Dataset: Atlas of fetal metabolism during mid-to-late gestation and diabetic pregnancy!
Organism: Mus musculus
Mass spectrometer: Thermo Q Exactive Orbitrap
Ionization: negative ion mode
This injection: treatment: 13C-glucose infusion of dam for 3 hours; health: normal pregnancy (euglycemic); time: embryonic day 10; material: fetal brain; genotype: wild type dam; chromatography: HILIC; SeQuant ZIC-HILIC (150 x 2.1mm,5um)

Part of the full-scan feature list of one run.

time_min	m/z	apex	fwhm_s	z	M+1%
4.32	174.0760	2.3e4	49	-	-
4.32	320.0100	2.1e4	20	-	-
4.32	335.9012	1.9e4	131	-	-
4.32	534.0349	1.9e4	17	-	-
4.32	213.1122	1.8e4	46	-	-
4.32	177.0212	1.7e4	17	-	-
4.32	170.0446	1.5e4	20	-	-
4.32	135.0814	1.2e4	17	-	-
4.38	221.0112	1.4e5	26	-	-
4.38	92.0557	1.1e5	23	-	-
4.38	232.9237	6.5e4	46	-	-
4.38	172.0602	5.3e4	33	-	-
4.38	89.0163	4.9e4	23	-	-
4.38	182.9298	3.8e4	127	-	-
4.38	154.0242	3.5e4	39	-	-
4.38	208.9336	3.4e4	40	-	-
4.38	366.9622	2.9e4	26	-	-
4.38	126.0294	2.8e4	36	-	-
4.38	149.0544	2.8e4	26	-	-
4.38	92.0369	2.8e4	27	-	-
4.38	269.9784	2.4e4	23	-	-
4.38	167.0525	2.1e4	139	-	-
4.38	217.0343	1.9e4	20	-	-
4.38	175.0235	1.6e4	17	-	-
4.38	159.0286	1.6e4	59	-	-
4.38	252.9599	1.5e4	16	-	-
4.38	366.0339	1.4e4	72	-	-
4.38	192.1018	1.2e4	82	-	-
4.38	239.0915	1.1e4	23	-	-
4.43	182.9348	1.0e5	46	-	-
4.43	226.0823	9.9e4	26	1	11
4.43	154.9459	8.4e4	36	-	-
4.43	115.0021	7.7e4	33	-	-
4.43	343.0623	7.5e4	40	-	-
4.43	411.0885	5.0e4	49	-	-
4.43	174.9533	4.0e4	43	-	-
4.43	171.0034	3.5e4	58	-	-
4.43	184.9314	3.3e4	49	-	-
4.43	94.9689	2.7e4	72	-	-
4.43	78.9940	2.6e4	26	-	-
4.43	145.0127	2.2e4	46	-	-
4.43	130.1252	2.2e4	39	-	-
4.43	125.0454	1.9e4	29	-	-
4.43	229.0924	1.7e4	13	-	-
4.43	94.9823	1.7e4	95	-	-
4.43	181.0163	1.5e4	13	-	-
4.43	110.0345	1.4e4	49	-	-
4.43	122.0709	1.3e4	36	-	-
4.49	304.0517	8.1e4	20	-	-
4.49	268.9453	7.8e4	16	-	-
4.49	173.9563	5.6e4	56	-	-
4.49	204.0866	5.2e4	39	-	-
4.49	243.1229	2.8e4	40	-	-
4.49	166.0602	2.4e4	26	-	-
4.49	224.0917	1.6e4	61	-	-
4.49	347.1101	1.2e4	23	-	-
4.49	196.0717	1.1e4	26	-	-
4.55	161.0441	1.3e5	39	-	-
4.55	325.9665	7.8e4	16	-	-
4.55	207.0763	5.4e4	23	-	-
4.55	160.0965	5.3e4	35	-	-
4.55	270.1012	4.3e4	23	-	-
4.55	348.0901	2.8e4	29	-	-
4.55	182.9984	2.7e4	80	-	-
4.55	235.1205	1.6e4	118	-	-
4.55	392.0303	1.4e4	45	-	-
4.55	231.1228	1.4e4	49	-	-
4.55	130.0899	1.3e4	16	-	-
4.55	162.0759	1.2e4	56	-	-
4.55	141.0906	1.2e4	32	-	-
4.60	301.9997	1.1e5	16	-	-
4.60	201.1120	9.0e4	42	1	10
4.60	197.0210	2.8e4	32	-	-
4.60	194.9389	2.7e4	144	-	-
4.60	288.0573	2.5e4	92	-	-
4.60	94.9552	2.0e4	35	-	-
4.60	184.0969	1.8e4	35	-	-
4.60	223.0098	1.6e4	19	-	-
4.60	152.0215	1.4e4	25	-	-
4.60	322.1132	9.8e3	16	-	-
4.60	160.1240	9.6e3	16	-	-
4.65	103.0135	1.1e5	29	-	-
4.65	182.8986	8.6e4	46	-	-
4.65	144.9740	5.9e4	231	-	-
4.65	264.1082	4.1e4	35	-	-
4.65	220.0919	4.1e4	35	-	-
4.65	158.1172	3.9e4	39	-	-
4.65	150.0158	2.9e4	35	-	-
4.65	173.9828	2.6e4	22	-	-
4.65	306.0571	1.7e4	33	-	-
4.65	208.0717	1.7e4	29	-	-
4.65	166.0451	1.7e4	13	-	-
4.65	339.1220	1.6e4	29	-	-
4.65	308.0721	9.8e3	13	-	-
4.71	217.0819	1.7e5	35	1	18
4.71	89.0147	6.9e4	22	-	-
4.71	313.9301	6.5e4	38	-	-
4.71	236.9523	6.0e4	32	-	-
4.71	237.9495	3.4e4	32	-	-
4.71	130.1016	2.7e4	36	-	-
4.71	236.9791	2.2e4	13	-	-
4.71	183.1013	1.1e4	29	-	-
4.71	221.1812	1.0e4	35	-	-
4.71	190.0084	9.6e3	13	-	-
4.76	273.0756	1.7e5	22	1	11
4.76	152.0087	1.1e5	26	-	-
4.76	251.0311	6.3e4	26	-	-
4.76	202.1074	5.3e4	45	-	-
4.76	101.9794	4.5e4	22	-	-
4.76	176.0554	4.2e4	32	-	-
4.76	444.1975	3.8e4	29	-	-
4.76	213.0118	3.6e4	22	-	-
4.76	280.0777	3.2e4	19	-	-
4.76	339.9262	2.9e4	22	-	-
4.76	123.9873	2.6e4	22	-	-
4.76	328.9741	1.4e4	26	-	-
4.76	343.8977	1.4e4	16	-	-
4.76	281.0618	1.2e4	13	-	-
4.76	145.9694	1.0e4	13	-	-
4.81	300.1193	5.5e4	22	-	-
4.81	179.0658	3.1e4	22	-	-
4.81	136.0059	2.4e4	32	-	-
4.81	151.0247	2.2e4	22	-	-
4.81	94.9913	2.1e4	22	-	-
4.81	285.0309	1.2e4	13	-	-
4.81	182.9416	1.1e4	13	-	-
4.81	132.9280	1.0e4	19	-	-
4.81	213.1850	9.3e3	22	-	-
4.87	112.0138	1.1e5	26	-	-
4.87	283.1326	4.4e4	32	-	-
4.87	296.0727	3.8e4	29	-	-
4.87	148.0498	3.4e4	19	-	-
4.87	212.0588	1.8e4	26	-	-
4.87	250.0670	1.6e4	13	-	-
4.92	187.0712	9.4e4	29	-	-
4.92	131.0084	8.4e4	29	-	-
4.92	390.1330	4.6e4	32	-	-
4.92	317.0998	3.5e4	32	-	-
4.92	253.0493	2.7e4	29	-	-
4.92	146.0630	2.5e4	19	-	-
4.92	166.0604	2.2e4	32	-	-
4.92	134.0808	1.4e4	26	-	-
4.92	121.0393	1.3e4	35	-	-
4.92	130.0132	1.2e4	35	-	-
4.92	233.0770	1.2e4	22	-	-
4.92	127.0498	1.1e4	26	-	-
4.92	284.0356	1.1e4	26	-	-
4.92	156.0289	9.9e3	26	-	-
4.92	88.0026	9.7e3	35	-	-
4.97	231.0226	6.6e4	22	1	25
4.97	209.0403	5.4e4	22	-	-
4.97	150.0381	4.5e4	22	-	-
4.97	188.0352	3.4e4	26	-	-
4.97	146.0909	3.2e4	26	-	-
4.97	266.0623	2.9e4	22	-	-
4.97	266.0889	2.2e4	32	-	-
4.97	165.0290	1.5e4	19	-	-
4.97	304.9742	1.2e4	23	-	-
4.97	184.9944	9.2e3	32	-	-
4.97	154.0357	8.8e3	19	-	-
5.02	144.0288	1.7e5	26	-	-
5.02	322.0079	1.1e5	22	-	-
5.02	182.9368	1.1e5	32	-	-
5.02	95.0236	9.3e4	29	-	-
5.02	182.8985	8.2e4	13	-	-
5.02	126.0182	7.8e4	29	-	-
5.02	74.0233	6.4e4	29	-	-
5.02	184.9333	3.5e4	26	-	-
5.02	146.0258	3.0e4	13	-	-
5.02	94.9694	2.7e4	35	-	-
5.02	240.0456	2.1e4	32	-	-
5.02	146.0506	2.1e4	13	-	-
5.02	267.0728	2.0e4	29	-	-
5.02	244.0308	1.7e4	16	-	-
5.02	174.0395	1.5e4	22	-	-
5.02	100.0390	1.5e4	112	-	-
5.02	319.0758	1.4e4	13	-	-
5.02	327.9961	1.3e4	13	-	-
5.02	389.0965	1.2e4	29	-	-
5.02	199.9527	1.0e4	19	-	-
5.02	204.9120	1.0e4	13	-	-
5.08	320.0101	1.6e5	19	-	-
5.08	116.0338	1.2e5	62	-	-
5.08	119.0335	1.2e5	58	-	-
5.08	199.0712	6.5e4	23	-	-
5.08	225.0636	5.2e4	23	-	-
5.08	168.0265	4.8e4	23	-	-
5.08	343.0625	3.1e4	19	-	-
5.08	192.0322	3.0e4	39	-	-
5.08	104.0339	2.4e4	29	-	-
5.08	320.1606	2.2e4	13	-	-
5.08	357.1333	2.2e4	23	-	-
5.08	184.9684	1.9e4	32	-	-
5.08	182.0115	1.8e4	26	-	-
5.08	312.9793	1.8e4	23	-	-
5.08	293.0982	1.7e4	19	-	-
5.08	237.0542	1.6e4	29	-	-
5.08	195.0432	1.6e4	19	-	-
5.08	230.0271	1.5e4	13	-	-
5.08	328.9243	1.4e4	45	-	-
